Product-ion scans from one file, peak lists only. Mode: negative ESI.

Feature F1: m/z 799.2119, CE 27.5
{"peaks": [[71.0125, 15], [93.0334, 23], [108.0206, 80], [109.0287, 24], [117.0335, 28], [119.0492, 76], [145.0286, 100], [152.0106, 96], [153.0185, 29], [163.0392, 54], [191.0558, 22], [315.0719, 23], [461.1090, 38], [623.1626, 45]]}

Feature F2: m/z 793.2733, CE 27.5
{"peaks": [[59.0125, 2], [151.0390, 3], [172.0007, 5], [277.2171, 2], [460.1911, 12], [461.1992, 8], [475.2130, 7], [519.2041, 13], [520.2076, 3], [534.2249, 2], [621.2722, 100], [622.2772, 15]]}

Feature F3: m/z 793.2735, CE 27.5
{"peaks": [[72.9918, 3], [116.9273, 6], [170.9928, 2], [172.0012, 7], [460.1910, 12], [461.1978, 9], [475.2151, 7], [519.2042, 13], [520.2078, 2], [534.2261, 2], [589.2437, 4], [621.2722, 100], [622.2751, 17]]}

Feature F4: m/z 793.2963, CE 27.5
{"peaks": [[73.0283, 4], [99.9246, 10], [116.9275, 100], [117.0183, 7], [117.9276, 4]]}

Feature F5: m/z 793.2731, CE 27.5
{"peaks": [[72.9918, 3], [172.0004, 8], [173.0084, 3], [460.1906, 10], [461.1975, 7], [475.2139, 7], [476.2184, 2], [519.2036, 12], [520.2074, 2], [534.2246, 2], [589.2494, 3], [621.2717, 100], [622.2752, 20]]}

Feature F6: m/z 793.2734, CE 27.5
{"peaks": [[72.9918, 2], [172.0011, 6], [223.1338, 2], [277.2175, 3], [460.1909, 11], [461.1985, 9], [474.2049, 3], [475.2141, 7], [519.2047, 13], [520.2075, 3], [589.2441, 2], [621.2724, 100], [622.2760, 18]]}

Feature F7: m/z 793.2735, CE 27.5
{"peaks": [[72.9919, 3], [172.0006, 7], [460.1907, 12], [461.1987, 9], [475.2151, 7], [519.2050, 14], [520.2063, 2], [534.2237, 2], [589.2464, 2], [621.2724, 100], [622.2756, 15]]}

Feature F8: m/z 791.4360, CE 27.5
{"peaks": [[59.0127, 51], [61.9872, 32], [71.0123, 30], [78.9579, 100], [80.9640, 49], [96.9593, 38], [211.1334, 97], [277.2139, 30], [293.2119, 60], [424.3340, 27], [518.4042, 27], [529.7249, 32], [612.3160, 32], [669.7791, 33]]}

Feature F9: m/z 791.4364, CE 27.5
{"peaks": [[59.0125, 27], [71.0127, 29], [78.9579, 58], [80.9641, 22], [96.9586, 21], [152.9955, 28], [195.1385, 16], [209.1173, 100], [229.8261, 17], [253.0942, 24], [277.2175, 68], [279.1971, 62], [293.2125, 54], [351.2079, 16]]}

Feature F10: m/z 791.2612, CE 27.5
{"peaks": [[59.0125, 6], [71.0127, 6], [75.0076, 6], [85.0281, 5], [99.0074, 6], [100.0154, 7], [111.0077, 17], [113.0232, 7], [113.9947, 16], [128.0105, 8], [156.0055, 100], [174.0162, 54], [685.2711, 47], [686.2740, 9]]}

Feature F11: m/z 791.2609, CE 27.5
{"peaks": [[59.0127, 6], [71.0125, 7], [75.0075, 6], [99.0074, 9], [100.0155, 8], [111.0077, 21], [113.0238, 6], [113.9948, 12], [128.0106, 10], [156.0055, 100], [174.0162, 49], [175.0231, 5], [685.2711, 40], [686.2742, 10]]}

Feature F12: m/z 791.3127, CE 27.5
{"peaks": [[175.0392, 31], [180.0421, 16], [189.0548, 12], [190.0628, 31], [191.0705, 23], [193.0499, 18], [194.0580, 12], [205.0864, 28], [207.0658, 13], [208.0734, 16], [389.1605, 100], [390.1642, 11], [599.2499, 62], [600.2524, 11]]}

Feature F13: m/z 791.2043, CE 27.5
{"peaks": [[59.0125, 90], [93.0332, 28], [134.0366, 40], [156.0053, 41], [160.0158, 20], [173.0448, 59], [174.0163, 18], [175.0389, 23], [191.0554, 100], [193.0497, 42], [233.0663, 100], [337.0910, 13], [349.0922, 64], [409.1124, 24]]}

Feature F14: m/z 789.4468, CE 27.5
{"peaks": [[68.9544, 6], [71.0126, 14], [74.9892, 7], [79.9563, 18], [80.9640, 99], [94.9795, 26], [134.9747, 8], [152.9851, 11], [164.9853, 21], [225.0063, 15], [789.4458, 100]]}

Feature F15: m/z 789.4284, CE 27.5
{"peaks": [[59.0126, 17], [71.0126, 16], [99.0076, 21], [125.0964, 11], [163.1120, 11], [171.1016, 11], [181.1227, 16], [207.1022, 26], [209.1181, 12], [211.1340, 12], [225.1127, 36], [243.1239, 18], [327.2179, 15], [789.4305, 100]]}

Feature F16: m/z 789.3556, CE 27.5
{"peaks": [[59.0126, 28], [71.0126, 41], [72.9917, 8], [73.0281, 8], [75.0075, 26], [85.0283, 35], [87.0075, 8], [89.0233, 13], [99.0076, 12], [101.0232, 10], [113.0234, 26], [171.1020, 9], [209.1176, 10], [789.3546, 100]]}

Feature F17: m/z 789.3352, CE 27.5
{"peaks": [[148.0395, 35], [211.1337, 87], [213.1490, 22], [241.1442, 43], [251.1179, 25], [264.0903, 52], [273.1243, 24], [279.1138, 100], [323.1036, 38], [341.1146, 22], [641.2258, 49], [659.2358, 70], [673.2510, 33], [691.2626, 71]]}

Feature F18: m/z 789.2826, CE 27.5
{"peaks": [[59.0126, 13], [71.0125, 19], [85.0282, 15], [101.0232, 11], [108.0206, 95], [109.0286, 47], [113.0234, 8], [125.0234, 8], [152.0106, 100], [153.0184, 35], [167.0338, 8], [168.0058, 8], [465.1778, 8], [789.2851, 86]]}

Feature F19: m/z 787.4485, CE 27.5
{"peaks": [[59.0124, 12], [61.9869, 9], [71.0126, 11], [83.0491, 8], [87.0076, 6], [89.0233, 7], [163.1123, 6], [209.1178, 100], [227.1287, 15], [253.0927, 11], [291.1967, 20], [300.0271, 6], [309.2073, 48], [545.2985, 7]]}

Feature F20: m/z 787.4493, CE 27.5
{"peaks": [[59.0125, 16], [61.9870, 8], [71.0126, 22], [89.0233, 7], [165.1275, 8], [169.1226, 20], [171.1019, 23], [197.1177, 13], [209.1178, 100], [211.1336, 9], [227.1287, 15], [253.0932, 14], [291.1967, 25], [309.2074, 60]]}

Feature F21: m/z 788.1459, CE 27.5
{"peaks": [[109.0284, 11], [151.0026, 15], [153.0185, 16], [186.0190, 10], [212.0345, 13], [214.0140, 100], [271.0248, 16], [285.0403, 25], [300.0275, 52], [301.0343, 19], [322.0356, 43], [340.0460, 54], [447.0928, 34], [451.0880, 14]]}

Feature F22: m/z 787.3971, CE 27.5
{"peaks": [[59.0125, 20], [71.0126, 21], [72.9918, 7], [75.0075, 15], [85.0283, 17], [87.0075, 7], [89.0230, 6], [99.0074, 8], [113.0233, 13], [285.0403, 8], [286.0434, 5], [375.2750, 12], [537.3280, 20], [787.3972, 100]]}

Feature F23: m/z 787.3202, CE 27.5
{"peaks": [[160.0398, 13], [209.1178, 13], [211.1337, 13], [253.0973, 20], [279.0778, 23], [293.0940, 15], [295.1090, 36], [321.0883, 97], [335.1249, 14], [339.0988, 100], [639.2101, 17], [657.2206, 87], [658.2224, 15], [689.2434, 16]]}

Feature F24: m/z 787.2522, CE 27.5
{"peaks": [[59.0125, 7], [71.0125, 15], [75.0073, 11], [85.0285, 17], [87.0079, 5], [95.0124, 4], [99.0075, 7], [101.0238, 5], [113.0232, 15], [418.4031, 4], [445.1352, 100], [446.1375, 6], [540.7256, 4], [744.2211, 4]]}

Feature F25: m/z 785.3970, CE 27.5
{"peaks": [[59.0125, 44], [71.0125, 38], [85.0282, 11], [87.0075, 9], [89.0232, 33], [101.0233, 21], [113.0234, 13], [179.0556, 12], [359.2587, 8], [369.2442, 9], [387.2541, 23], [397.1353, 15], [405.2648, 52], [785.3969, 100]]}

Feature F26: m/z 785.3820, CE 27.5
{"peaks": [[59.0125, 22], [71.0126, 22], [72.9919, 7], [75.0074, 18], [85.0283, 17], [87.0075, 6], [99.0077, 9], [113.0234, 16], [249.0609, 5], [355.2495, 8], [373.2595, 12], [535.3126, 14], [741.3915, 9], [785.3813, 100]]}

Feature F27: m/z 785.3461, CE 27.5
{"peaks": [[59.0126, 34], [71.0126, 25], [72.9918, 8], [75.0075, 17], [85.0283, 21], [87.0076, 8], [99.0077, 10], [113.0233, 19], [249.0611, 8], [287.2228, 18], [431.2641, 8], [449.2759, 19], [741.3553, 100], [742.3585, 15]]}

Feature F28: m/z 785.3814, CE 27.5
{"peaks": [[59.0125, 22], [71.0126, 19], [72.9918, 8], [75.0075, 12], [85.0282, 17], [99.0076, 9], [113.0233, 16], [151.0031, 7], [300.0273, 8], [301.0350, 13], [373.2591, 10], [447.0917, 12], [535.3129, 20], [785.3815, 100]]}

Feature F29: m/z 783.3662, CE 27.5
{"peaks": [[57.0334, 7], [59.0126, 39], [71.0126, 28], [72.9917, 7], [75.0075, 29], [85.0283, 35], [87.0077, 12], [89.0230, 6], [99.0076, 12], [101.0235, 8], [113.0235, 29], [739.3761, 100], [740.3780, 14], [783.3666, 25]]}

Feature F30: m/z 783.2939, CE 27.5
{"peaks": [[59.0126, 47], [71.0126, 46], [72.9919, 22], [89.0232, 30], [101.0234, 23], [105.0182, 28], [115.0026, 23], [142.9978, 33], [174.0164, 44], [175.0244, 37], [211.1335, 100], [397.1349, 77], [415.1469, 32], [609.2773, 24]]}

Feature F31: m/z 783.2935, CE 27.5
{"peaks": [[59.0125, 46], [71.0126, 45], [72.9918, 21], [87.0075, 21], [89.0232, 28], [101.0232, 25], [115.0027, 22], [142.9977, 35], [174.0162, 52], [175.0242, 38], [211.1334, 100], [397.1352, 84], [415.1458, 34], [609.2767, 21]]}

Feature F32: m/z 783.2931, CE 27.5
{"peaks": [[59.0125, 42], [71.0126, 49], [72.9921, 17], [87.0076, 18], [89.0233, 24], [101.0230, 19], [115.0028, 23], [142.9978, 36], [174.0163, 51], [175.0239, 40], [211.1335, 87], [397.1350, 100], [415.1455, 41], [609.2770, 22]]}

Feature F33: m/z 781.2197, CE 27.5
{"peaks": [[71.0125, 42], [75.0075, 23], [85.0283, 31], [99.0076, 28], [113.0233, 34], [134.0364, 100], [160.0157, 37], [175.0391, 44], [193.0499, 70], [249.0615, 35], [267.0705, 41], [443.1193, 71], [605.1733, 24], [781.2195, 59]]}

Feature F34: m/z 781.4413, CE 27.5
{"peaks": [[71.0126, 9], [78.9846, 7], [79.9560, 16], [80.9639, 94], [94.9796, 22], [106.9797, 4], [122.9744, 4], [125.0232, 4], [134.9748, 6], [148.9906, 7], [152.9854, 6], [164.9854, 16], [225.0068, 22], [781.4413, 100]]}

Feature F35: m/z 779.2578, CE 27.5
{"peaks": [[61.9869, 5], [78.9579, 6], [106.0653, 4], [171.1021, 3], [172.0004, 4], [279.2334, 4], [460.1879, 7], [475.2094, 4], [498.2112, 4], [513.2289, 6], [531.2424, 13], [575.2302, 19], [607.2568, 100], [608.2628, 14]]}

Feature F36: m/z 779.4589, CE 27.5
{"peaks": [[59.0126, 19], [78.9578, 9], [179.1430, 4], [195.1386, 10], [205.1224, 10], [207.1023, 5], [223.1335, 100], [224.1371, 4], [225.1129, 5], [253.0929, 8], [255.2325, 6], [277.2172, 61], [278.2204, 4], [459.2240, 12]]}

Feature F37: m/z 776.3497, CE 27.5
{"peaks": [[59.0125, 6], [71.0126, 9], [85.0283, 6], [92.0494, 100], [116.0495, 7], [119.0856, 17], [136.0394, 96], [163.0759, 7], [178.0501, 5], [621.2937, 6], [639.2988, 5], [758.3398, 19], [759.3440, 4], [776.3489, 31]]}

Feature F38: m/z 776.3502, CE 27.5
{"peaks": [[59.0126, 7], [61.9870, 5], [71.0125, 9], [92.0494, 92], [116.0498, 7], [119.0856, 13], [136.0395, 100], [163.0752, 7], [209.1182, 5], [448.1966, 6], [621.2916, 5], [639.3012, 5], [758.3389, 19], [776.3468, 23]]}

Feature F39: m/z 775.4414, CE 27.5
{"peaks": [[63.9356, 62], [71.9928, 52], [78.9580, 100], [80.9640, 62], [89.8969, 54], [103.1199, 60], [196.8940, 54], [237.2708, 58], [583.3724, 58], [602.1474, 56]]}

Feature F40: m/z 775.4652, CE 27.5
{"peaks": [[78.9578, 3], [79.9561, 3], [96.9589, 100]]}

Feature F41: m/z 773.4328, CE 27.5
{"peaks": [[59.0125, 8], [71.0126, 8], [83.0490, 5], [171.1018, 6], [197.1176, 15], [201.1125, 49], [209.1178, 100], [210.1209, 8], [211.1335, 5], [227.1289, 14], [253.0925, 23], [291.1968, 25], [309.2072, 59], [310.2103, 5]]}

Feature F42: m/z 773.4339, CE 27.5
{"peaks": [[59.0125, 13], [71.0127, 10], [165.1281, 9], [171.1020, 17], [183.1385, 100], [201.1126, 10], [209.1179, 27], [211.1338, 16], [227.1287, 10], [229.1443, 13], [253.0929, 11], [309.2077, 10], [327.2180, 33], [773.4335, 92]]}

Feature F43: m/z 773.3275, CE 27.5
{"peaks": [[78.9578, 4], [79.9561, 3], [96.9589, 100]]}

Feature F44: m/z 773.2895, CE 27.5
{"peaks": [[59.0125, 4], [85.0283, 6], [93.0334, 3], [151.0029, 3], [191.0556, 100], [192.0589, 3], [271.0247, 3], [272.0288, 2], [300.0267, 4], [301.0337, 7], [302.0371, 5], [337.0930, 23], [465.0943, 2], [611.1525, 6]]}

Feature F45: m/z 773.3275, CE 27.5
{"peaks": [[78.9578, 6], [79.9561, 3], [96.9590, 100]]}

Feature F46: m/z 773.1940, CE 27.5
{"peaks": [[59.0125, 9], [71.0125, 12], [85.0281, 11], [93.0333, 22], [108.0205, 87], [109.0286, 33], [137.0235, 46], [152.0106, 100], [153.0185, 30], [281.0670, 22], [315.0723, 15], [435.0930, 66], [597.1458, 44], [773.1873, 58]]}

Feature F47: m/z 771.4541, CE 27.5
{"peaks": [[59.0124, 17], [61.9870, 46], [71.0126, 28], [94.9797, 8], [171.1019, 23], [207.1017, 12], [209.1179, 100], [211.1339, 23], [225.1122, 15], [227.1278, 20], [229.1442, 17], [253.0927, 25], [293.2129, 46], [309.2070, 14]]}

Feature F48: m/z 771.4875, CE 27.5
{"peaks": [[61.9871, 10], [71.0126, 9], [72.9917, 7], [73.0393, 9], [78.9578, 7], [99.9249, 7], [116.9275, 100], [129.1025, 8], [130.0606, 6], [168.1136, 6], [169.0969, 7], [741.4806, 27], [742.4846, 6], [771.4905, 64]]}

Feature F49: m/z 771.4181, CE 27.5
{"peaks": [[59.0125, 5], [71.0127, 5], [83.0490, 6], [153.0911, 5], [163.1121, 6], [171.1019, 16], [197.1179, 6], [209.1179, 100], [210.1213, 6], [227.1286, 13], [253.0929, 12], [289.1809, 7], [307.1919, 23], [325.2020, 20]]}

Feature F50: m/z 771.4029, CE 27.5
{"peaks": [[59.0126, 25], [71.0126, 23], [72.9918, 7], [75.0076, 15], [85.0283, 18], [87.0074, 7], [89.0232, 7], [99.0076, 9], [101.0233, 8], [113.0235, 15], [249.0612, 8], [359.2807, 16], [521.3340, 22], [771.4045, 100]]}

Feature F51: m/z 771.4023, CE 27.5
{"peaks": [[59.0125, 31], [71.0126, 28], [72.9919, 7], [75.0076, 15], [85.0283, 26], [87.0076, 7], [89.0233, 9], [99.0075, 10], [101.0232, 10], [113.0233, 20], [249.0614, 9], [359.2800, 17], [521.3328, 23], [771.4020, 100]]}

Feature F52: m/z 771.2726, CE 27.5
{"peaks": [[59.0126, 30], [71.0126, 35], [75.0076, 20], [85.0283, 25], [99.0078, 19], [113.0235, 27], [134.0364, 42], [160.0158, 45], [161.0237, 12], [175.0393, 38], [193.0504, 23], [249.0612, 16], [595.2247, 44], [771.2719, 100]]}

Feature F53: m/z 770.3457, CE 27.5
{"peaks": [[61.9871, 100]]}

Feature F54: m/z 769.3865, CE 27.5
{"peaks": [[59.0125, 18], [71.0125, 18], [72.9918, 5], [75.0075, 10], [85.0282, 15], [87.0076, 5], [89.0232, 5], [95.0128, 5], [99.0076, 8], [113.0234, 12], [249.0620, 6], [357.2646, 14], [519.3171, 15], [769.3866, 100]]}

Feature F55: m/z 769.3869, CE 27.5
{"peaks": [[59.0125, 17], [71.0125, 19], [72.9917, 6], [75.0075, 12], [85.0282, 16], [87.0075, 5], [99.0076, 8], [113.0234, 12], [249.0611, 6], [327.2539, 8], [339.2544, 7], [357.2648, 17], [519.3170, 14], [769.3863, 100]]}

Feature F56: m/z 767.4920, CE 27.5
{"peaks": [[60.9918, 17], [88.0028, 4], [88.9868, 100], [89.0231, 5]]}

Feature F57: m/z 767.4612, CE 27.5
{"peaks": [[59.0126, 16], [71.0125, 4], [79.9563, 3], [80.9639, 18], [82.9599, 3], [94.9797, 5], [183.1379, 7], [211.1334, 100], [212.1368, 4], [225.0072, 6], [253.0928, 7], [277.2172, 56], [278.2206, 4], [447.2224, 7]]}

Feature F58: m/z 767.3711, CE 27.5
{"peaks": [[59.0125, 31], [61.9870, 21], [71.0125, 23], [89.0233, 21], [97.0284, 10], [101.0233, 13], [119.0339, 8], [171.1023, 7], [291.1967, 22], [309.2075, 100], [310.2117, 7], [397.1352, 43], [415.1463, 32], [767.3607, 6]]}

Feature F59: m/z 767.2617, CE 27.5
{"peaks": [[59.0125, 50], [71.0126, 31], [72.9918, 8], [75.0076, 20], [85.0283, 26], [87.0076, 11], [89.0233, 6], [95.0129, 6], [99.0076, 13], [113.0234, 35], [249.0620, 15], [267.0721, 21], [749.2523, 7], [767.2631, 100]]}

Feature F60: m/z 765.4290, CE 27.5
{"peaks": [[59.0126, 9], [71.0125, 2], [183.1387, 6], [211.1336, 100], [212.1372, 6], [253.0928, 3], [429.2124, 2], [447.2237, 11], [623.3434, 3]]}

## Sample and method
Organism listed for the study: Albizia julibrissin
Mass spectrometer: Q Exactive
Dataset: Reference metabolome of Albizia julibrissin, several tissues, redundant spectra removed
